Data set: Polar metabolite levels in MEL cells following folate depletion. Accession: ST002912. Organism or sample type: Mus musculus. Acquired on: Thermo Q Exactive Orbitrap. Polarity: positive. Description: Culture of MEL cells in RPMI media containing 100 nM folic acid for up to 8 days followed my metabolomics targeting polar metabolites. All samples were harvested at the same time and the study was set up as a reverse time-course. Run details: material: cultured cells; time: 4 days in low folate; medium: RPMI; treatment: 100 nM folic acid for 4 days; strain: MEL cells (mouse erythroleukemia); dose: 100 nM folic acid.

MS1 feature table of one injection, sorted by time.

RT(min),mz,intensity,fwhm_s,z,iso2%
10.80,705.939,1.6e5,25,-,-
10.80,263.053,9.7e4,10,-,-
10.80,203.007,9.3e4,28,-,-
10.80,406.102,6.9e4,13,-,-
10.82,380.858,5.8e4,14,-,-
10.84,357.055,4.2e5,12,1,-
10.84,380.131,1.7e5,13,1,-
10.84,854.121,1.1e5,14,-,-
10.84,262.907,5.6e4,15,-,-
10.88,171.005,1.2e5,14,-,-
10.88,631.149,8.1e4,14,-,-
10.88,255.118,5.7e4,28,-,-
10.90,388.030,1.4e5,14,-,-
10.92,260.197,4.8e5,17,1,-
10.92,746.097,1.3e5,14,-,-
10.92,203.053,1.3e5,14,-,-
10.92,329.005,1.3e5,207,-,-
10.92,226.128,8.3e4,9,-,-
10.92,89.107,5.4e4,9,-,-
10.93,313.029,1.8e5,11,-,-
10.95,447.067,1.7e5,11,-,-
10.95,432.129,1.7e5,13,1,-
10.95,225.016,1.5e5,21,-,-
10.95,290.063,1.1e5,13,-,-
10.95,262.139,9.4e4,13,-,-
10.95,210.076,9.2e4,28,-,-
10.95,342.103,8.3e4,18,-,-
10.95,230.139,6.9e4,39,-,-
10.95,127.039,6.1e4,21,-,-
10.95,389.130,6.0e4,11,-,-
10.95,308.075,5.9e4,13,-,-
10.95,286.117,5.5e4,39,-,-
10.97,444.101,1.7e5,32,1,-
10.99,219.005,2.9e5,14,-,-
10.99,198.097,2.2e5,16,-,-
10.99,318.081,1.5e5,11,-,-
10.99,409.183,6.1e4,55,-,-
11.03,627.948,6.9e5,16,1,-
11.03,262.050,6.8e5,28,-,-
11.03,230.042,4.8e5,14,-,-
11.03,710.035,3.6e5,11,-,-
11.03,139.018,3.3e5,21,-,-
11.03,237.015,2.7e5,16,-,-
11.03,617.822,2.6e5,16,-,-
11.03,643.926,2.3e5,16,-,-
11.03,260.044,2.2e5,11,-,-
11.03,218.984,1.7e5,32,-,-
11.03,177.958,1.6e5,30,-,-
11.03,274.040,1.5e5,14,-,-
11.03,245.076,1.2e5,11,-,-
11.03,184.065,1.2e5,28,-,-
11.03,336.105,9.9e4,16,-,-
11.03,241.059,7.9e4,25,-,-
11.03,410.025,7.8e4,11,-,-
11.03,227.115,7.6e4,11,-,-
11.03,136.931,7.4e4,30,-,-
11.03,269.211,7.1e4,84,-,-
11.03,617.697,7.1e4,25,-,-
11.03,786.598,6.6e4,30,-,-
11.03,297.242,5.9e4,7,-,-
11.03,419.106,5.9e4,39,-,-
11.03,86.060,5.4e4,16,-,-
11.07,97.991,7.2e5,18,-,-
11.07,560.924,4.4e5,16,-,-
11.07,551.952,4.0e5,16,-,-
11.07,553.060,3.1e5,16,-,-
11.07,123.040,3.1e5,16,-,-
11.07,567.969,2.7e5,18,-,-
11.07,276.155,2.3e5,11,-,-
11.07,230.066,2.3e5,14,-,-
11.07,226.180,2.0e5,225,-,-
11.07,291.047,1.9e5,17,-,-
11.07,705.938,1.5e5,14,-,-
11.07,611.976,1.2e5,16,-,-
11.07,277.199,1.2e5,225,-,-
11.07,126.999,1.1e5,16,-,-
11.07,463.097,9.8e4,9,-,-
11.07,393.290,9.2e4,368,-,-
11.07,370.098,8.9e4,15,-,-
11.07,649.971,7.7e4,9,-,-
11.07,455.088,7.4e4,9,-,-
11.07,400.243,6.9e4,9,-,-
11.07,277.179,6.8e4,11,-,-
11.07,366.036,6.5e4,11,-,-
11.07,254.175,6.0e4,86,-,-
11.07,83.060,5.9e4,11,-,-
11.07,426.048,5.4e4,23,-,-
11.09,255.026,7.0e4,16,-,-
11.11,205.082,4.9e5,16,-,-
11.11,794.058,4.7e5,14,-,-
11.11,128.107,3.8e5,534,-,-
11.11,194.085,3.3e5,53,-,-
11.11,601.952,2.7e5,16,-,-
11.11,309.045,2.3e5,16,-,-
11.11,346.124,2.3e5,16,1,-
11.11,186.016,2.2e5,14,-,-
11.11,935.031,1.6e5,14,-,-
11.11,304.161,1.4e5,14,-,-
11.11,816.029,1.3e5,9,-,-
11.11,533.999,1.2e5,16,-,-
11.11,629.947,1.2e5,16,-,-
11.11,508.301,8.4e4,7,-,-
11.11,288.253,7.3e4,56,-,-
11.11,761.586,6.9e4,23,-,-
11.11,293.991,6.8e4,14,-,-
11.11,213.094,5.9e4,28,-,-
11.11,269.053,5.8e4,9,-,-
11.11,256.094,5.6e4,7,-,-
11.12,525.029,3.6e5,15,1,-
11.12,347.167,1.4e5,11,-,-
11.12,508.063,1.3e5,15,-,-
11.14,507.963,4.9e5,15,-,-
11.14,244.190,1.9e5,413,-,-
11.14,912.004,1.8e5,11,-,-
11.14,567.931,1.8e5,16,-,-
11.14,257.153,1.6e5,36,-,-
11.14,259.113,1.5e5,5,-,-
11.14,82.014,1.2e5,14,-,-
11.14,450.019,1.0e5,29,-,-
11.14,359.084,9.4e4,10,-,-
11.14,552.956,9.2e4,18,-,-
11.14,112.967,6.9e4,11,-,-
11.14,419.036,6.7e4,11,-,-
11.14,426.091,6.6e4,14,-,-
11.14,313.175,6.5e4,164,-,-
11.14,482.107,5.7e4,14,-,-
11.14,261.108,5.5e4,13,-,-
11.14,350.073,5.5e4,9,-,-
11.16,423.117,2.2e5,13,-,-
11.18,567.062,3.1e5,16,-,-
11.18,328.019,3.0e5,11,-,-
11.18,178.950,3.0e5,14,-,-
11.18,441.110,3.0e5,11,1,-
11.18,214.180,1.7e5,219,-,-
11.18,286.079,1.3e5,15,-,-
11.18,426.991,1.1e5,15,-,-
11.18,176.037,9.3e4,11,-,-
11.18,97.027,8.5e4,21,-,-
11.18,227.175,7.2e4,192,-,-
11.18,158.117,6.3e4,181,-,-
11.18,358.233,6.2e4,72,-,-
11.18,203.183,5.3e4,46,-,-
11.22,589.044,4.4e5,16,1,-
11.22,364.171,2.1e5,15,1,-
11.22,97.029,1.9e5,18,-,-
11.22,274.014,1.1e5,16,-,-
11.22,198.112,7.5e4,232,-,-
11.22,153.051,5.4e4,56,-,-
11.22,332.974,5.4e4,12,-,-
11.26,226.055,1.1e5,18,-,-
11.26,319.160,6.5e4,16,-,-
11.28,372.544,3.5e5,14,2,-
11.30,319.113,3.3e5,16,1,-
11.30,273.253,2.4e5,388,-,-
11.30,247.093,1.9e5,32,-,-
11.30,364.065,1.8e5,12,-,-
11.30,428.106,1.6e5,9,-,-
11.30,286.117,6.3e4,38,-,-
11.30,173.056,6.3e4,12,-,-
11.30,356.243,5.7e4,121,-,-
11.32,308.065,1.2e5,13,-,-
11.34,284.196,5.9e5,104,-,-
11.34,303.047,2.8e5,15,-,-
11.34,194.117,2.6e5,532,-,-
11.34,195.123,2.0e5,408,-,-
11.34,186.149,1.0e5,258,-,-
11.34,437.133,8.3e4,22,-,-
11.34,158.081,6.1e4,42,-,-
11.34,76.076,5.8e4,23,-,-
11.34,74.060,5.5e4,171,-,-
11.34,538.084,5.5e4,12,-,-
11.35,350.155,2.8e5,10,1,-
11.35,279.159,2.4e5,359,-,-
11.35,305.097,2.4e5,10,-,-
11.35,372.238,1.3e5,46,-,-
11.37,289.114,2.3e5,14,-,-
11.37,320.074,2.2e5,12,-,-
11.37,333.058,2.2e5,19,-,-
11.37,139.050,1.3e5,249,-,-
11.37,134.045,7.8e4,23,-,-
11.37,321.058,7.6e4,10,-,-
11.37,228.232,7.6e4,228,-,-
11.37,167.081,7.1e4,33,-,-
11.37,237.196,6.6e4,197,-,-
11.39,306.094,2.7e5,12,-,-
11.41,228.196,7.5e5,331,-,-
11.41,207.005,7.0e5,14,-,-
11.41,98.984,2.2e5,16,-,-
11.41,521.066,2.2e5,8,1,-
11.41,177.051,1.7e5,12,-,-
11.41,175.144,1.3e5,16,-,-
11.41,298.992,1.1e5,13,-,-
11.41,305.001,9.8e4,14,-,-
11.41,768.032,9.7e4,12,-,-
11.41,164.128,9.5e4,49,-,-
11.41,285.199,8.1e4,43,-,-
11.41,260.053,8.1e4,15,-,-
11.41,109.028,6.7e4,12,-,-
11.41,131.118,6.4e4,98,-,-
11.41,790.007,5.7e4,9,-,-
